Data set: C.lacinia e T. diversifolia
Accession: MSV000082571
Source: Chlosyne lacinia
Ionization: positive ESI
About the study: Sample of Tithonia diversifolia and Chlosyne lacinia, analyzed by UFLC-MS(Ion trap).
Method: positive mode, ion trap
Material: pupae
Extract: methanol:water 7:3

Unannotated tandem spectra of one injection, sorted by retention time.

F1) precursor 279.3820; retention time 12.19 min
{149.133, 100} | {167.164, 8} | {191.136, 4} | {201.139, 20} | {205.154, 31} | {219.153, 98} | {220.086, 4} | {261.086, 4}

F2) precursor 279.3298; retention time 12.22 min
{149.144, 70} | {173.117, 3} | {201.111, 14} | {205.151, 20} | {219.131, 100} | {220.117, 3} | {223.211, 2} | {233.211, 4} | {236.086, 6} | {261.305, 3}

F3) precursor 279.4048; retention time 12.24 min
{135.148, 4} | {149.132, 89} | {191.173, 8} | {201.120, 20} | {204.863, 14} | {205.153, 56} | {219.134, 100} | {223.075, 5} | {233.273, 2}

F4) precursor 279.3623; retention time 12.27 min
{149.120, 88} | {173.117, 3} | {201.154, 9} | {205.091, 62} | {215.242, 4} | {219.163, 100} | {221.086, 3} | {229.148, 4} | {237.086, 9} | {243.208, 3}

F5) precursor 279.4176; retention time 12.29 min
{141.055, 3} | {149.128, 75} | {183.055, 2} | {195.055, 2} | {201.134, 5} | {205.098, 58} | {219.140, 100} | {223.267, 3} | {261.180, 3} | {264.711, 3}

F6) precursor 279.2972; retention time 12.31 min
{125.086, 4} | {130.117, 3} | {149.125, 59} | {167.114, 3} | {201.095, 11} | {205.085, 23} | {219.143, 100} | {237.086, 3} | {243.148, 3} | {261.085, 2}

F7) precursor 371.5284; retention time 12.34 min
{129.160, 100} | {147.193, 72} | {241.238, 27} | {259.259, 25} | {355.204, 18}

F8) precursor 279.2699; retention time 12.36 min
{149.138, 100} | {201.085, 9} | {205.160, 35} | {219.112, 60} | {235.133, 3} | {238.148, 4} | {260.086, 3} | {261.216, 3}

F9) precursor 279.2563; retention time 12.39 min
{149.160, 85} | {191.117, 2} | {201.120, 13} | {205.138, 21} | {219.133, 100} | {237.273, 2} | {261.242, 3}

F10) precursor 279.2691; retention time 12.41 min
{149.158, 93} | {161.211, 4} | {163.117, 2} | {187.055, 4} | {190.973, 3} | {204.892, 15} | {205.175, 23} | {219.160, 100} | {232.900, 13}

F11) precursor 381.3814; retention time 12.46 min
{181.193, 33} | {187.181, 15} | {197.177, 38} | {201.189, 18} | {215.171, 62} | {225.168, 30} | {243.185, 100} | {261.208, 60} | {275.171, 30} | {293.178, 18}

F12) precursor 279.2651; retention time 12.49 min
{149.109, 100} | {201.083, 4} | {205.166, 50} | {219.120, 95} | {223.100, 4} | {243.131, 3} | {261.253, 2}
